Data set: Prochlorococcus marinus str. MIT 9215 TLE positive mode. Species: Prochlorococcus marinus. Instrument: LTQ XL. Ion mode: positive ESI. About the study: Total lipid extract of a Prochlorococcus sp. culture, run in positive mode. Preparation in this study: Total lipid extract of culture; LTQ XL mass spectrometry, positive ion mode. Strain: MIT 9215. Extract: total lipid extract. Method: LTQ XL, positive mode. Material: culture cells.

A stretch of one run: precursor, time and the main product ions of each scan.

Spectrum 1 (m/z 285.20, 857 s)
{"mz": [78.9636, 80.8735, 82.9815, 84.9552, 88.9292, 94.9566, 95.9538, 99.0505, 102.9904, 109.0388, 109.9677, 111.0284, 123.0046, 136.1264, 137.1442, 138.1027, 151.1359, 193.1539, 211.0764, 212.1860, 229.1825, 230.2851],
 "intensity": [4, 43, 9, 9, 13, 78, 5, 6, 18, 61, 6, 37, 54, 4, 12, 5, 9, 9, 71, 5, 100, 14]}

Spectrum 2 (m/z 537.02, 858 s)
{"mz": [251.2760, 281.0289, 298.6950, 325.2419, 326.2643, 327.3801, 351.2720, 352.3179, 353.3465, 444.3893, 502.9897, 517.4222, 518.9581],
 "intensity": [7, 47, 5, 21, 4, 4, 23, 5, 8, 12, 33, 14, 100]}

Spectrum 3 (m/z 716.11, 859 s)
{"mz": [285.1954, 309.1626, 469.2343, 470.2817, 471.4131, 517.4148, 518.4586, 519.3992, 535.3995, 536.4589, 575.5794, 655.2933, 656.2828, 672.6475, 673.4230, 680.5132, 683.3209, 688.3051, 696.5814, 697.3775, 698.2668, 699.4261],
 "intensity": [38, 17, 55, 100, 16, 9, 32, 15, 29, 31, 24, 20, 8, 8, 9, 9, 11, 18, 17, 41, 27, 24]}

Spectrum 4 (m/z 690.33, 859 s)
{"mz": [251.0584, 283.1931, 285.1801, 349.2369, 357.2527, 363.2941, 483.2497, 493.5538, 509.2939, 510.5436, 511.2562, 549.4255, 630.5206, 631.3365, 632.3475, 655.2809, 657.3080, 659.3166, 662.0543, 671.2928, 672.3071, 673.3655],
 "intensity": [16, 25, 38, 10, 54, 12, 19, 14, 14, 25, 20, 100, 12, 34, 9, 8, 13, 8, 11, 14, 27, 12]}

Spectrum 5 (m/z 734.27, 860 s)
{"mz": [299.2776, 371.1871, 385.2786, 467.3104, 468.4162, 469.3317, 481.2778, 493.3757, 495.2293, 507.3090, 508.4101, 535.3524, 536.4627, 553.0854, 554.1894, 592.5265, 673.4734, 697.7805, 698.5493, 715.4598, 716.0625, 716.9610],
 "intensity": [7, 26, 25, 26, 8, 96, 36, 17, 8, 42, 11, 37, 100, 21, 53, 10, 7, 8, 11, 31, 69, 11]}

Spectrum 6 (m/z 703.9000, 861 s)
{"mz": [357.2611, 363.2178, 371.1902, 503.4271, 506.3920, 532.3603, 561.7134, 643.2351, 644.1974, 645.2394, 657.0894, 667.3061, 670.2441, 671.2949, 672.2991, 675.0692, 684.5151, 685.4012, 686.3018, 687.3881, 690.8261, 695.5239],
 "intensity": [24, 10, 47, 11, 16, 12, 14, 11, 14, 18, 20, 10, 13, 21, 11, 16, 27, 100, 65, 13, 19, 14]}

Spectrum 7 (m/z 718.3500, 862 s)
{"mz": [285.2137, 286.2238, 309.2338, 311.2244, 357.2018, 385.2620, 467.4968, 520.3618, 521.4509, 538.1325, 539.0914, 576.5489, 577.5447, 699.3728, 700.3419],
 "intensity": [100, 11, 4, 65, 7, 6, 3, 4, 34, 16, 86, 4, 12, 6, 6]}

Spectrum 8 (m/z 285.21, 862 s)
{"mz": [78.9913, 80.8931, 83.0263, 85.0330, 93.0293, 94.9830, 95.9014, 97.0495, 102.9940, 109.0348, 111.0210, 113.0045, 117.0643, 123.1126, 124.1314, 137.1392, 145.0250, 193.2319, 211.1375, 211.9753, 229.1337, 230.1820],
 "intensity": [8, 36, 8, 10, 4, 66, 4, 14, 10, 59, 23, 4, 5, 44, 6, 27, 5, 19, 65, 5, 100, 5]}

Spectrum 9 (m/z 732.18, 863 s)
{"mz": [299.2824, 371.3013, 385.2126, 467.3604, 481.2489, 493.2286, 507.3860, 533.4067, 534.4410, 535.4534, 551.1461, 552.1534, 553.2756, 589.8377, 590.5271, 591.4443, 696.3282, 704.0551, 712.7067, 713.5921, 714.4932, 715.3301],
 "intensity": [22, 42, 75, 62, 36, 24, 83, 27, 100, 89, 33, 74, 19, 38, 67, 24, 20, 40, 22, 74, 82, 23]}

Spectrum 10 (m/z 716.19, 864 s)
{"mz": [283.3248, 285.2968, 309.2998, 469.2092, 470.3510, 471.3141, 518.4182, 519.5333, 535.3839, 536.3599, 537.3516, 575.5165, 672.3488, 673.2426, 680.5522, 681.4677, 683.2734, 684.3469, 688.1888, 697.2055, 698.2090, 699.5452],
 "intensity": [10, 100, 31, 29, 40, 11, 17, 42, 24, 24, 25, 29, 11, 12, 10, 7, 7, 12, 12, 38, 28, 22]}

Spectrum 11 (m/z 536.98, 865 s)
{"mz": [215.2220, 233.2312, 251.1217, 281.0427, 285.2074, 286.3041, 298.7197, 307.3785, 325.2909, 327.2706, 351.3123, 352.2701, 353.3889, 443.5157, 444.4896, 502.9685, 504.0306, 509.3217, 517.4521, 518.3209, 518.9609, 519.9700],
 "intensity": [3, 4, 6, 58, 25, 5, 6, 7, 14, 4, 26, 5, 5, 6, 17, 43, 4, 3, 37, 10, 100, 6]}

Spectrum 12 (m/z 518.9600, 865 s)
{"mz": [281.1350, 298.8209, 415.1031, 503.0128],
 "intensity": [100, 11, 5, 45]}

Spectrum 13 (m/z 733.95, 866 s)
{"mz": [299.2465, 300.2884, 371.2348, 385.2618, 467.2326, 469.3590, 481.3353, 493.2495, 507.3291, 508.4756, 535.3836, 536.3745, 553.4349, 554.2577, 591.4098, 592.4816, 698.3163, 701.2460, 706.2495, 714.5889, 715.3646, 716.1161],
 "intensity": [11, 8, 20, 27, 24, 37, 24, 17, 26, 12, 40, 100, 17, 44, 7, 14, 10, 8, 9, 15, 32, 52]}

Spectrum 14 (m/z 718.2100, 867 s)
{"mz": [285.2436, 286.2900, 309.3235, 310.2783, 311.3302, 357.2781, 385.2908, 467.2877, 519.4897, 520.5927, 521.5292, 537.0027, 537.8686, 539.0192, 575.5709, 576.5510, 577.5873, 673.4066, 682.4964, 699.2713, 700.3453, 701.2737],
 "intensity": [100, 21, 8, 6, 54, 12, 13, 10, 6, 10, 24, 5, 12, 79, 8, 6, 19, 4, 4, 13, 12, 5]}

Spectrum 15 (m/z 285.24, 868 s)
{"mz": [79.0311, 80.9136, 82.0030, 83.0172, 94.9641, 95.9965, 96.9433, 103.0014, 109.0521, 111.0908, 112.8474, 123.1007, 124.0041, 125.0634, 136.9302, 138.1639, 150.9931, 193.2310, 211.1440, 211.9870, 229.2449, 230.2586],
 "intensity": [7, 27, 9, 16, 93, 12, 29, 29, 67, 30, 7, 59, 8, 7, 20, 10, 16, 14, 55, 11, 100, 26]}

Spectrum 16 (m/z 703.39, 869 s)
{"mz": [237.0215, 503.3957, 505.4001, 523.2701, 561.4523, 642.2524, 643.3187, 644.3752, 656.3344, 657.3106, 661.2606, 666.4139, 667.3673, 670.1041, 671.2585, 674.2025, 684.1927, 685.1887, 686.1935, 688.0310, 692.2097, 695.2035],
 "intensity": [12, 23, 28, 32, 28, 14, 19, 14, 48, 36, 12, 11, 25, 32, 13, 19, 28, 100, 56, 11, 11, 17]}

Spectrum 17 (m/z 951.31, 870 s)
{"mz": [535.2079, 585.3165, 595.3082, 613.3597, 623.2092, 625.2506, 641.2566, 642.2506, 643.2375, 644.3252, 659.1739, 672.2795, 673.1658, 674.1227, 836.5457, 891.5195, 893.5531, 919.3511, 921.3600, 923.3227],
 "intensity": [4, 6, 5, 7, 14, 3, 100, 56, 28, 8, 3, 11, 79, 6, 7, 19, 10, 5, 15, 14]}

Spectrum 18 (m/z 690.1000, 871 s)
{"mz": [251.1524, 283.3405, 291.2526, 357.2782, 438.9780, 465.1974, 483.2125, 492.6689, 493.5546, 509.8905, 510.5219, 548.5508, 549.6895, 629.2584, 631.2962, 652.7363, 657.2138, 658.3981, 659.4550, 671.4724, 672.4500, 673.4887],
 "intensity": [23, 19, 20, 100, 22, 20, 23, 16, 17, 18, 20, 17, 66, 22, 52, 17, 30, 16, 19, 47, 30, 18]}

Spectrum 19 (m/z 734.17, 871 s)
{"mz": [299.1868, 311.3143, 371.1240, 372.1996, 385.2607, 386.1714, 467.4254, 469.3705, 481.3537, 493.4099, 495.4517, 507.3768, 535.4724, 536.4699, 553.0381, 554.2307, 592.4815, 698.2869, 706.3224, 715.2471, 716.0513, 717.0810],
 "intensity": [10, 12, 39, 7, 40, 14, 29, 58, 27, 19, 10, 56, 37, 100, 10, 45, 11, 13, 17, 34, 67, 12]}

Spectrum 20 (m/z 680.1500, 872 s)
{"mz": [433.3394, 485.0886, 603.3784, 607.2565, 613.4522, 619.1697, 620.3897, 621.3000, 623.0732, 625.5562, 626.6380, 635.4229, 643.6763, 644.4288, 646.6276, 647.2534, 648.3057, 649.3640, 660.7155, 661.4454, 662.3484, 663.3466],
 "intensity": [12, 8, 14, 12, 12, 33, 19, 15, 10, 30, 10, 11, 14, 19, 11, 100, 41, 15, 22, 83, 23, 14]}

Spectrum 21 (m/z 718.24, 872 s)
{"mz": [285.2128, 286.2277, 309.3350, 310.2742, 311.2725, 357.1476, 371.2461, 385.2068, 467.3603, 469.3821, 520.5301, 521.4834, 537.4207, 538.1401, 539.1736, 575.5413, 576.5917, 577.6049, 683.3932, 699.2901, 700.3011, 701.3878],
 "intensity": [100, 22, 9, 10, 50, 7, 9, 15, 5, 4, 13, 27, 12, 19, 67, 6, 5, 19, 5, 9, 12, 5]}

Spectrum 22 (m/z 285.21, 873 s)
{"mz": [80.9887, 82.9385, 85.0162, 88.9883, 93.0084, 95.0594, 97.0566, 103.0542, 108.9960, 109.8893, 111.0533, 116.9444, 122.9512, 124.0537, 129.1654, 137.0636, 192.1479, 193.0799, 211.1275, 212.2106, 229.1314, 230.1516],
 "intensity": [15, 12, 11, 9, 4, 32, 23, 16, 56, 10, 20, 3, 32, 13, 10, 35, 5, 15, 39, 7, 100, 16]}

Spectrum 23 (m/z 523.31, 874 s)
{"mz": [177.0154, 221.1077, 239.1088, 241.1485, 265.0850, 283.1081, 284.1031, 285.2123, 309.0587, 327.1792, 329.0973, 391.3376, 435.3607, 479.3494, 505.5770],
 "intensity": [26, 18, 5, 8, 10, 10, 4, 28, 9, 100, 52, 6, 23, 17, 3]}

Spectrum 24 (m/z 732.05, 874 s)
{"mz": [309.3423, 371.2303, 385.2110, 467.2825, 475.2040, 481.3568, 493.2791, 507.3848, 533.2961, 534.4446, 535.5146, 551.0547, 552.3599, 589.5832, 590.4178, 591.5314, 671.0593, 695.4236, 704.3613, 713.2411, 714.2093, 715.0093],
 "intensity": [18, 100, 80, 31, 18, 22, 26, 36, 20, 26, 46, 28, 29, 33, 43, 56, 27, 33, 36, 70, 72, 27]}

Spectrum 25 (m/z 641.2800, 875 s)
{"mz": [537.2043, 569.2563, 582.3840, 591.3068, 609.1649, 610.2297, 613.2420, 614.2975, 623.1815, 624.2700],
 "intensity": [16, 7, 4, 3, 33, 56, 100, 27, 12, 5]}

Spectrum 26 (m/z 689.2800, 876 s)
{"mz": [193.0423, 251.0988, 265.0721, 281.2649, 283.2631, 285.2699, 430.3577, 431.3454, 439.1848, 465.1527, 483.0281, 491.4875, 508.7011, 509.4859, 547.4924, 629.3116, 631.2020, 652.2965, 653.3139, 670.5943, 671.4315, 672.5336],
 "intensity": [27, 52, 22, 47, 81, 82, 24, 25, 35, 25, 23, 32, 49, 69, 99, 30, 75, 33, 69, 64, 100, 30]}

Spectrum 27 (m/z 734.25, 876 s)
{"mz": [371.1714, 372.2767, 385.1564, 467.3554, 469.4297, 481.2522, 493.2781, 495.3023, 507.3558, 535.4979, 536.5408, 537.5375, 553.3316, 554.2592, 592.5337, 661.3332, 673.2424, 675.1732, 698.2283, 705.3019, 715.3038, 716.2024],
 "intensity": [67, 17, 90, 66, 100, 49, 30, 21, 39, 20, 75, 18, 14, 30, 19, 13, 17, 14, 16, 15, 47, 88]}

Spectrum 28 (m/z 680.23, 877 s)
{"mz": [333.2101, 359.1476, 537.4907, 607.4097, 613.4722, 619.0920, 620.1923, 621.2550, 622.6243, 623.3213, 625.3672, 626.5330, 634.5998, 643.3422, 644.3474, 646.6672, 647.3433, 648.3401, 660.9061, 661.5660, 662.4486, 663.2939],
 "intensity": [9, 11, 11, 8, 21, 26, 8, 9, 10, 11, 43, 12, 9, 23, 12, 9, 74, 32, 32, 100, 27, 11]}

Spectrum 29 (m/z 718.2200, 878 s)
{"mz": [285.2437, 286.3047, 309.3019, 310.2292, 311.2431, 357.2261, 371.2689, 385.2391, 467.1981, 469.3358, 520.6271, 521.5773, 537.5148, 538.5311, 539.3239, 575.5840, 576.5242, 577.6107, 682.4128, 699.3046, 700.1213, 701.0358],
 "intensity": [100, 12, 9, 6, 57, 5, 15, 7, 4, 4, 10, 29, 8, 25, 59, 11, 5, 21, 5, 10, 7, 8]}

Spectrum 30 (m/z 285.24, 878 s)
{"mz": [79.0917, 80.9348, 84.8975, 89.0170, 94.9236, 96.0122, 108.9846, 110.9937, 117.1319, 122.9837, 131.1297, 151.1764, 159.0397, 186.8441, 208.8503, 211.1081, 229.1829, 230.2445],
 "intensity": [5, 33, 5, 15, 81, 6, 75, 14, 26, 21, 9, 6, 10, 5, 7, 34, 100, 23]}

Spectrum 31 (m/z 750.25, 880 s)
{"mz": [229.1553, 285.2111, 425.5059, 439.4507, 463.4435, 469.3832, 495.3506, 497.3151, 505.3229, 523.3326, 535.4168, 547.4788, 550.5273, 565.4471, 583.5120, 663.4037, 681.4038, 689.0084, 697.5847, 731.3376, 732.1006, 733.1757],
 "intensity": [9, 65, 5, 100, 8, 19, 4, 4, 4, 7, 13, 5, 6, 5, 12, 11, 4, 10, 4, 10, 6, 5]}

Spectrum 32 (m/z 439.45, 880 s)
{"mz": [123.0478, 137.0496, 151.1070, 155.0193, 172.8891, 211.2058, 229.2096, 263.3324, 285.2098, 313.3652],
 "intensity": [5, 26, 6, 100, 20, 75, 6, 7, 33, 11]}

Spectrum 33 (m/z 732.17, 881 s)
{"mz": [371.2576, 385.2010, 467.3850, 507.4681, 533.5001, 534.4166, 535.5313, 551.4283, 552.2479, 589.5864, 590.4700, 591.4464, 639.3618, 688.3760, 699.1235, 700.1971, 704.1567, 712.9102, 713.5490, 714.1951, 715.3217, 717.9341],
 "intensity": [56, 66, 31, 33, 18, 50, 47, 23, 39, 25, 49, 23, 24, 17, 28, 17, 39, 22, 65, 100, 40, 15]}

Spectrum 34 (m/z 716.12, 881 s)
{"mz": [283.2335, 285.2679, 309.3512, 371.1328, 469.3611, 470.4016, 517.6937, 518.4719, 535.3381, 536.3062, 575.6204, 655.3712, 656.3500, 673.2585, 674.4493, 680.3614, 683.3113, 688.0792, 696.3517, 697.3732, 698.3329, 699.3207],
 "intensity": [23, 76, 22, 17, 17, 32, 19, 47, 56, 94, 72, 26, 19, 21, 20, 41, 30, 19, 20, 100, 81, 39]}

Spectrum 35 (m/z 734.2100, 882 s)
{"mz": [299.3332, 371.2115, 372.2890, 385.2196, 386.2869, 387.2676, 467.3225, 469.4464, 481.3585, 493.4200, 507.3210, 536.4063, 537.3687, 554.2338, 592.5604, 674.6080, 689.5750, 699.1282, 706.1856, 715.5851, 716.3249, 717.0642],
 "intensity": [14, 84, 15, 100, 14, 14, 58, 90, 34, 38, 50, 77, 14, 27, 19, 14, 30, 16, 20, 69, 31, 30]}

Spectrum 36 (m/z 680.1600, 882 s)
{"mz": [341.2281, 601.4377, 603.4830, 613.4617, 618.9991, 620.1727, 621.1473, 623.5016, 624.4606, 625.5319, 626.6182, 643.4636, 644.6089, 647.2013, 648.2190, 649.2402, 652.5338, 660.8648, 661.4861, 662.5077, 663.3421, 670.2529],
 "intensity": [9, 16, 12, 12, 37, 19, 9, 12, 8, 53, 12, 26, 9, 67, 29, 11, 10, 40, 100, 31, 12, 9]}

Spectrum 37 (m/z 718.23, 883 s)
{"mz": [285.2517, 309.3338, 310.3702, 311.3223, 357.1473, 371.2109, 447.3043, 469.2729, 491.3823, 520.4745, 521.4813, 537.1757, 538.0911, 539.1063, 576.5235, 577.5439, 683.4725, 685.1386, 699.0919, 699.7448, 700.6712, 701.3967],
 "intensity": [100, 4, 5, 64, 3, 34, 4, 7, 5, 5, 32, 4, 12, 90, 8, 24, 5, 5, 7, 9, 9, 4]}

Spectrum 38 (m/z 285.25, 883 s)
{"mz": [81.0408, 82.9666, 85.0032, 95.0309, 97.0473, 98.9452, 108.9885, 109.8912, 111.0129, 112.9274, 123.0051, 131.1263, 137.0803, 151.0732, 229.1691, 230.0813, 246.7388],
 "intensity": [23, 4, 14, 38, 15, 7, 36, 10, 10, 4, 39, 9, 27, 8, 100, 9, 7]}

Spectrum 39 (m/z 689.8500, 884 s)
{"mz": [193.0229, 237.1446, 251.0762, 265.1987, 283.3555, 285.2174, 371.3156, 425.1462, 439.0313, 465.2341, 479.3197, 483.3171, 509.2205, 510.3185, 547.5504, 548.7331, 631.1346, 632.1576, 657.3022, 670.5444, 671.3795, 672.3077],
 "intensity": [26, 52, 55, 21, 46, 31, 24, 31, 19, 25, 29, 26, 41, 28, 55, 20, 41, 23, 30, 42, 100, 51]}

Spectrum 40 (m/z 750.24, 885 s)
{"mz": [229.0589, 285.2163, 325.2313, 355.1964, 373.2156, 425.3919, 439.3773, 463.3580, 469.3472, 523.2729, 535.4023, 553.5768, 583.4542, 663.4276, 681.4800, 688.9492, 697.3659],
 "intensity": [7, 61, 3, 4, 7, 7, 100, 3, 7, 5, 14, 3, 16, 4, 4, 5, 4]}

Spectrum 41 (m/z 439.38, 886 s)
{"mz": [119.0058, 123.0848, 125.0311, 137.1260, 155.0574, 211.1427, 285.2491],
 "intensity": [6, 8, 4, 13, 100, 46, 12]}

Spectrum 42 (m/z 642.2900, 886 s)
{"mz": [537.3633, 538.2350, 569.2623, 581.1772, 583.3931, 591.3659, 592.3339, 597.4016, 609.2608, 610.2414, 611.1828, 613.2401, 614.2443, 615.3309, 623.2220, 624.2504, 625.3195],
 "intensity": [8, 5, 11, 4, 4, 5, 4, 3, 31, 73, 47, 100, 59, 18, 12, 4, 7]}

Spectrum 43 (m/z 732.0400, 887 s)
{"mz": [371.1217, 385.2963, 467.3361, 507.4067, 534.4695, 551.5766, 552.2531, 589.6114, 590.4728, 591.6340, 639.3649, 672.2695, 687.3260, 688.4064, 698.5688, 699.3394, 700.3882, 703.3331, 704.1916, 712.7521, 713.6210, 714.4719],
 "intensity": [43, 36, 19, 18, 41, 42, 25, 46, 72, 48, 44, 49, 19, 28, 27, 32, 24, 32, 20, 49, 100, 64]}

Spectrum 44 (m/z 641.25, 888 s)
{"mz": [537.1304, 538.2307, 569.1463, 582.3229, 591.1960, 597.2702, 609.2153, 610.2750, 613.2379, 614.3030, 623.2397, 624.2004],
 "intensity": [11, 5, 12, 4, 12, 4, 40, 62, 100, 33, 13, 4]}

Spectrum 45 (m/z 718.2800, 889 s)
{"mz": [283.2720, 285.1770, 286.2633, 309.3130, 311.3735, 371.2578, 385.0435, 467.4219, 469.3778, 520.7862, 521.5730, 537.3605, 538.3276, 539.2504, 575.6542, 577.1052, 577.7284, 683.4529, 699.3651, 700.5021, 701.2466, 712.3959],
 "intensity": [4, 100, 9, 5, 65, 26, 5, 5, 7, 9, 29, 8, 28, 93, 4, 22, 26, 5, 10, 10, 4, 4]}

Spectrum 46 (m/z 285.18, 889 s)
{"mz": [78.9592, 80.9283, 82.9689, 89.0506, 95.0220, 95.9714, 97.0162, 98.9364, 103.0225, 109.0286, 110.0367, 111.0807, 120.9138, 122.9958, 137.0897, 151.1073, 211.2603, 229.2562],
 "intensity": [4, 30, 3, 6, 49, 5, 36, 4, 8, 68, 5, 41, 4, 66, 21, 10, 65, 100]}

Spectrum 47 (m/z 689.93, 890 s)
{"mz": [193.0922, 237.0327, 251.1533, 265.1347, 283.3059, 343.0778, 371.2616, 425.1776, 439.1088, 465.1940, 479.3120, 483.3836, 547.5992, 548.6055, 549.5738, 631.2466, 632.2699, 657.1351, 658.3151, 671.2326, 672.2134, 672.9623],
 "intensity": [22, 30, 100, 21, 20, 47, 34, 37, 29, 26, 45, 25, 38, 21, 28, 94, 24, 33, 22, 79, 52, 20]}

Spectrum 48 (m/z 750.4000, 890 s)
{"mz": [229.0989, 285.2389, 325.2354, 355.3078, 373.2229, 425.4161, 439.3837, 453.5042, 463.4811, 469.4680, 493.4351, 535.5778, 536.8897, 553.3962, 583.4155, 601.5755, 663.3915, 679.5618, 681.5236, 697.5209, 731.8611],
 "intensity": [8, 68, 3, 5, 15, 6, 100, 4, 4, 8, 4, 16, 4, 6, 25, 3, 7, 4, 4, 3, 4]}

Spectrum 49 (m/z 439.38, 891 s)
{"mz": [119.1376, 122.9834, 124.9864, 137.0609, 155.0975, 192.8880, 211.1719, 229.2049, 285.2613, 313.2156],
 "intensity": [4, 12, 5, 28, 100, 3, 52, 7, 51, 14]}

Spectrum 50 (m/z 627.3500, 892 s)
{"mz": [523.2802, 565.1900, 566.3840, 599.4085, 600.4129],
 "intensity": [4, 4, 18, 100, 18]}

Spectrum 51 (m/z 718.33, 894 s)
{"mz": [285.3023, 286.2654, 309.3130, 310.7578, 311.3883, 371.2728, 467.3985, 469.3339, 491.4546, 493.4929, 520.5472, 521.5361, 537.4387, 538.3509, 539.2502, 576.6429, 577.5400, 657.1339, 683.4134, 699.4049, 700.4582, 701.2882],
 "intensity": [100, 9, 6, 11, 58, 26, 4, 4, 4, 4, 4, 43, 4, 11, 74, 13, 68, 4, 4, 7, 10, 7]}

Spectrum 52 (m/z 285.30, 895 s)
{"mz": [79.1119, 81.0264, 85.0799, 88.9852, 94.9974, 97.0070, 98.0028, 108.9235, 110.9220, 123.0782, 129.1114, 137.1724, 145.1076, 151.0715, 173.0590, 211.1331, 229.2519, 230.2513],
 "intensity": [4, 17, 9, 8, 64, 12, 14, 9, 23, 19, 5, 7, 6, 5, 7, 18, 100, 12]}

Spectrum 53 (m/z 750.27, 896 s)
{"mz": [229.1102, 285.2857, 355.2045, 373.2955, 425.4237, 439.3830, 453.3422, 469.3991, 523.2949, 535.5030, 536.9645, 553.5175, 583.4147, 601.4014, 663.4461, 681.5037, 697.5309],
 "intensity": [6, 57, 4, 14, 4, 100, 7, 7, 3, 13, 5, 4, 39, 5, 3, 4, 5]}

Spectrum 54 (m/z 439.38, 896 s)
{"mz": [119.0775, 125.1114, 137.0610, 151.1757, 155.0173, 171.1412, 193.0789, 211.0345, 285.2894, 301.1636, 313.3834, 421.5174],
 "intensity": [6, 5, 35, 9, 100, 6, 11, 88, 39, 3, 18, 4]}

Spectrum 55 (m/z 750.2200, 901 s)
{"mz": [229.2055, 285.2160, 355.2600, 373.2548, 425.4080, 439.3666, 453.3888, 463.4017, 469.3240, 523.3119, 535.4538, 536.6732, 583.4272, 601.4171, 663.3503, 697.5783, 733.3220],
 "intensity": [6, 57, 5, 16, 4, 100, 8, 3, 10, 7, 13, 5, 38, 6, 6, 4, 3]}

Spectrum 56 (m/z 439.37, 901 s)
{"mz": [123.0032, 137.1517, 155.0461, 193.2083, 211.0728, 285.2755, 313.2473],
 "intensity": [6, 24, 100, 4, 46, 8, 5]}

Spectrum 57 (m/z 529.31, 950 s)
{"mz": [165.1054, 175.0110, 177.1013, 191.0712, 209.1407, 211.1161, 221.1263, 235.1538, 247.1931, 279.2610, 291.2846, 297.1439, 315.1148, 317.3549, 335.1695, 359.1895, 403.2050, 441.2309, 485.2763],
 "intensity": [5, 3, 14, 5, 13, 5, 5, 5, 20, 5, 42, 4, 13, 6, 41, 7, 100, 7, 7]}

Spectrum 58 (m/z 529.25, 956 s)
{"mz": [164.9872, 177.0588, 191.0388, 209.0895, 211.1120, 221.0648, 235.0889, 247.2574, 273.2065, 279.1297, 291.2448, 296.9680, 315.2338, 317.2744, 335.1961, 359.2943, 403.1844, 423.1387, 441.2285, 485.3288],
 "intensity": [6, 11, 4, 9, 6, 5, 7, 14, 4, 9, 41, 4, 11, 11, 41, 6, 100, 3, 7, 11]}

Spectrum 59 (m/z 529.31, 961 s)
{"mz": [165.0518, 177.0876, 191.1143, 209.0769, 211.1801, 221.1085, 235.1468, 247.2878, 271.2221, 273.1942, 279.1613, 291.2091, 297.1155, 315.2079, 317.2765, 335.1645, 359.2795, 403.2719, 441.3517, 485.3171],
 "intensity": [6, 12, 6, 12, 6, 9, 8, 20, 4, 5, 8, 46, 4, 16, 8, 46, 7, 100, 12, 12]}

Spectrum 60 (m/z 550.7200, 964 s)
{"mz": [298.3656, 425.2689, 465.3283, 532.3382],
 "intensity": [100, 10, 10, 6]}

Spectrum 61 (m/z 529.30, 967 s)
{"mz": [165.1381, 177.0584, 191.0975, 209.1221, 211.1439, 221.0220, 235.0363, 247.2177, 271.1537, 279.1420, 291.2229, 297.1838, 299.2455, 315.2385, 317.2127, 335.2504, 359.1590, 403.2106, 441.3113, 485.3220],
 "intensity": [6, 9, 5, 12, 4, 5, 5, 20, 5, 8, 45, 4, 4, 13, 8, 38, 9, 100, 9, 9]}

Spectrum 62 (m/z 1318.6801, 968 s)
{"mz": [556.3350, 568.3676, 569.2872, 584.2912, 586.4323, 601.3737, 612.3297, 630.3010, 644.2974, 662.3396, 666.3132, 682.2058, 710.2284, 711.2982, 712.2672, 742.2352, 743.2453, 744.1697, 1284.5153, 1285.6865, 1286.6643],
 "intensity": [4, 4, 4, 5, 4, 3, 9, 5, 4, 6, 5, 9, 60, 24, 4, 100, 22, 4, 30, 14, 20]}

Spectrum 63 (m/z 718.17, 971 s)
{"mz": [283.2415, 285.2239, 286.2256, 309.2988, 310.3432, 311.2568, 467.4111, 493.3492, 520.4202, 521.4692, 537.3300, 538.3832, 539.2971, 575.5113, 576.5422, 577.5620, 657.4757, 682.3519, 683.5633, 699.3943, 700.4290, 701.4296],
 "intensity": [4, 100, 14, 11, 10, 53, 6, 5, 7, 29, 12, 33, 54, 32, 28, 87, 5, 8, 4, 42, 16, 5]}
